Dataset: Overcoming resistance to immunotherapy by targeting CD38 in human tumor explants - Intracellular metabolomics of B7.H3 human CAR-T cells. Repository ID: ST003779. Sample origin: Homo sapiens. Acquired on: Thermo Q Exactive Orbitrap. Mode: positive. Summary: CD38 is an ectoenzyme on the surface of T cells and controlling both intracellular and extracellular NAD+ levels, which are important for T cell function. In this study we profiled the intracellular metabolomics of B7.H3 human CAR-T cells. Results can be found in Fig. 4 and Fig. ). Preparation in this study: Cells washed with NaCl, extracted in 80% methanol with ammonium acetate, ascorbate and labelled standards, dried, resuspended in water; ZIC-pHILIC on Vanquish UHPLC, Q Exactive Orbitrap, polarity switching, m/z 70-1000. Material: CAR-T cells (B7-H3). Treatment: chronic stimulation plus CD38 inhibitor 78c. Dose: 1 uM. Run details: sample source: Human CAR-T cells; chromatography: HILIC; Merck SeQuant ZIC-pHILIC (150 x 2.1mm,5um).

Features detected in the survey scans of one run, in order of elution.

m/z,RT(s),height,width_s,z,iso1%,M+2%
198.088,239,4.5e5,7,-,-,-
103.050,239,4.1e5,15,-,-,-
313.151,239,4.0e5,14,-,-,-
228.098,239,3.1e5,20,-,-,-
297.128,239,3.1e5,50,-,-,-
253.140,239,3.0e5,19,-,-,-
133.076,239,2.9e5,6,-,-,-
168.150,239,2.8e5,21,-,-,-
157.072,239,2.6e5,22,-,-,-
240.098,239,2.5e5,58,-,-,-
226.119,240,1.9e6,35,-,-,-
197.064,240,8.5e5,16,-,-,-
394.146,240,6.0e5,15,-,-,-
114.055,240,5.9e5,16,-,-,-
180.067,240,4.2e5,17,-,-,-
229.056,240,2.8e5,32,-,-,-
180.021,241,1.2e6,16,-,-,-
175.083,241,7.4e5,6,-,-,-
344.117,241,3.0e5,27,-,-,-
268.104,241,2.7e5,13,-,-,-
72.044,242,8.5e5,9,-,-,-
154.050,242,7.2e5,21,-,-,-
216.196,242,3.6e5,135,-,-,-
295.033,242,3.1e5,23,-,-,-
178.051,242,2.6e5,27,-,-,-
173.064,243,9.2e5,21,-,-,-
241.082,243,7.5e5,48,-,-,-
115.050,243,2.4e5,15,-,-,-
369.093,243,2.4e5,37,-,-,-
230.066,244,1.7e6,19,1,17,-
205.087,244,8.4e5,37,-,-,-
151.087,244,6.5e5,35,-,-,-
180.108,244,3.9e5,8,-,-,-
258.074,244,3.7e5,37,-,-,-
285.061,244,3.5e5,35,-,-,-
227.122,246,2.8e5,20,-,-,-
251.064,246,2.3e5,39,-,-,-
444.142,247,2.0e6,17,1,24,-
98.071,247,1.9e6,6,-,-,-
163.080,247,7.7e5,36,-,-,-
301.041,247,7.4e5,36,-,-,-
471.127,247,7.1e5,13,-,-,-
391.175,247,5.2e5,36,-,-,-
260.077,247,4.0e5,64,-,-,-
87.055,247,3.0e5,57,-,-,-
418.163,247,2.9e5,20,-,-,-
228.087,247,2.7e5,30,-,-,-
190.051,247,2.4e5,73,-,-,-
358.125,247,2.3e5,9,-,-,-
319.114,248,6.2e5,16,-,-,-
443.146,248,5.6e5,16,-,-,-
286.057,248,2.7e5,32,-,-,-
320.098,248,2.5e5,50,-,-,-
206.093,248,2.5e5,12,-,-,-
238.119,248,2.4e5,19,-,-,-
140.107,249,1.2e6,12,-,-,-
366.156,249,8.0e5,24,-,-,-
88.039,249,5.8e5,35,-,-,-
306.042,249,2.6e5,32,-,-,-
198.186,249,2.6e5,22,-,-,-
180.074,250,1.2e6,38,-,-,-
259.082,250,8.0e5,28,-,-,-
362.038,250,6.7e5,23,-,-,-
470.130,250,3.5e5,29,-,-,-
254.064,250,3.2e5,13,-,-,-
161.056,250,3.0e5,14,-,-,-
555.203,250,2.8e5,17,-,-,-
489.087,250,2.5e5,9,-,-,-
181.084,251,2.3e6,38,-,-,-
202.069,251,1.4e6,28,-,-,-
158.101,251,1.3e6,24,-,-,-
72.044,251,9.8e5,9,-,-,-
180.061,251,8.4e5,8,-,-,-
180.071,251,6.9e5,14,-,-,-
191.082,251,2.7e5,28,-,-,-
180.100,253,8.8e5,38,-,-,-
217.105,253,4.2e5,21,-,-,-
369.120,253,2.7e5,9,-,-,-
75.055,253,2.5e5,15,-,-,-
283.064,254,1.7e6,30,-,-,-
271.113,254,5.4e5,16,-,-,-
489.124,254,5.1e5,12,-,-,-
147.088,254,5.1e5,13,-,-,-
660.160,254,4.3e5,13,-,-,-
169.070,254,4.2e5,21,-,-,-
367.140,255,2.3e6,15,-,-,-
180.098,255,2.1e6,30,-,-,-
180.023,255,1.4e6,14,-,-,-
490.121,255,1.3e6,12,1,20,-
445.127,255,8.6e5,15,1,26,-
385.151,255,6.9e5,10,-,-,-
224.094,255,4.1e5,16,-,-,-
391.102,255,3.9e5,12,-,-,-
390.118,255,3.8e5,19,-,-,-
257.063,255,3.7e5,29,-,-,-
444.129,255,2.3e5,12,-,-,-
302.071,256,2.4e6,14,1,11,-
471.113,256,1.1e6,15,-,-,-
548.201,256,1.0e6,12,1,17,-
123.067,256,8.8e5,5,-,-,-
202.109,256,7.9e5,5,-,-,-
217.120,256,6.8e5,7,-,-,-
208.120,256,5.5e5,13,-,-,-
273.146,256,5.0e5,6,-,-,-
556.186,256,4.4e5,12,-,-,-
234.135,256,4.0e5,8,-,-,-
652.173,256,3.7e5,15,-,-,-
380.049,256,3.6e5,16,-,-,-
246.135,256,2.9e5,10,-,-,-
249.024,256,2.9e5,9,-,-,-
547.204,256,2.7e5,10,-,-,-
116.082,256,2.5e5,19,-,-,-
176.082,256,2.4e5,34,-,-,-
244.119,256,2.4e5,10,-,-,-
124.051,256,2.4e5,20,-,-,-
203.053,257,1.3e6,15,-,-,-
327.130,257,8.5e5,38,-,-,-
331.131,257,6.1e5,13,-,-,-
254.114,257,5.2e5,100,-,-,-
351.110,257,4.6e5,7,-,-,-
275.087,257,4.2e5,24,-,-,-
550.088,257,3.8e5,17,-,-,-
659.163,257,3.0e5,10,-,-,-
267.034,257,2.8e5,13,-,-,-
148.983,257,2.7e5,15,-,-,-
307.026,258,7.4e5,14,-,-,-
301.075,258,7.0e5,13,-,-,-
143.075,258,5.4e5,9,-,-,-
180.153,259,9.2e5,10,-,-,-
255.145,259,4.0e5,38,-,-,-
184.108,261,1.3e6,30,-,-,-
164.056,261,5.6e5,12,-,-,-
237.087,261,3.6e5,31,-,-,-
103.039,261,3.2e5,24,-,-,-
145.061,261,2.5e5,8,-,-,-
180.060,262,7.3e5,12,-,-,-
143.077,262,5.6e5,12,-,-,-
84.045,262,5.4e5,42,-,-,-
146.045,262,5.3e5,14,-,-,-
237.109,262,2.4e5,14,-,-,-
180.102,263,7.6e5,32,-,-,-
184.072,263,2.6e5,21,-,-,-
107.061,264,1.3e6,21,-,-,-
180.151,264,1.2e6,7,-,-,-
127.039,264,7.1e5,15,-,-,-
210.043,264,4.8e5,17,-,-,-
335.126,264,3.1e5,16,-,-,-
330.147,264,2.6e5,7,-,-,-
85.076,265,1.6e6,5,-,-,-
103.087,265,8.8e5,6,-,-,-
341.098,265,4.7e5,36,-,-,-
180.108,265,2.9e5,8,-,-,-
212.165,265,2.4e5,22,-,-,-
322.104,265,2.4e5,17,-,-,-
111.092,266,1.4e6,5,-,-,-
126.103,266,1.2e6,5,-,-,-
153.114,266,7.4e5,7,-,-,-
290.124,266,3.6e5,20,-,-,-
167.045,266,2.4e5,16,-,-,-
187.072,268,1.5e6,15,-,-,-
113.043,268,3.8e5,20,-,-,-
392.167,268,2.7e5,12,-,-,-
217.082,269,2.0e6,20,1,11,-
230.212,269,2.5e5,13,-,-,-
199.072,271,9.2e5,19,-,-,-
282.109,271,5.0e5,14,-,-,-
321.119,271,2.9e5,30,-,-,-
85.029,271,2.7e5,39,-,-,-
297.108,272,1.6e6,35,-,-,-
148.087,272,1.3e6,12,-,-,-
261.108,272,1.2e6,21,-,-,-
281.113,272,8.5e5,16,-,-,-
192.077,272,3.9e5,32,-,-,-
236.103,272,2.4e5,12,-,-,-
258.170,272,2.4e5,9,-,-,-
173.092,273,2.1e6,19,1,11,-
164.118,273,6.3e5,12,-,-,-
182.129,273,5.7e5,14,-,-,-
168.077,273,5.3e5,87,-,-,-
117.081,273,4.8e5,15,-,-,-
220.118,275,1.5e6,32,1,11,-
164.082,275,1.2e6,17,-,-,-
167.093,275,1.2e6,7,-,-,-
155.093,275,1.2e6,5,-,-,-
156.077,275,1.0e6,5,-,-,-
85.076,275,9.1e5,6,-,-,-
165.077,275,8.7e5,5,-,-,-
194.104,275,8.3e5,6,-,-,-
128.082,275,8.2e5,5,-,-,-
144.113,275,8.0e5,6,-,-,-
197.104,275,7.8e5,7,-,-,-
115.087,275,7.8e5,8,-,-,-
117.066,275,7.7e5,7,-,-,-
141.077,275,6.8e5,5,-,-,-
131.082,275,5.6e5,7,-,-,-
116.082,275,4.7e5,13,-,-,-
192.125,275,4.5e5,5,-,-,-
87.092,275,3.7e5,28,-,-,-
262.130,275,3.6e5,10,-,-,-
219.136,275,3.0e5,16,-,-,-
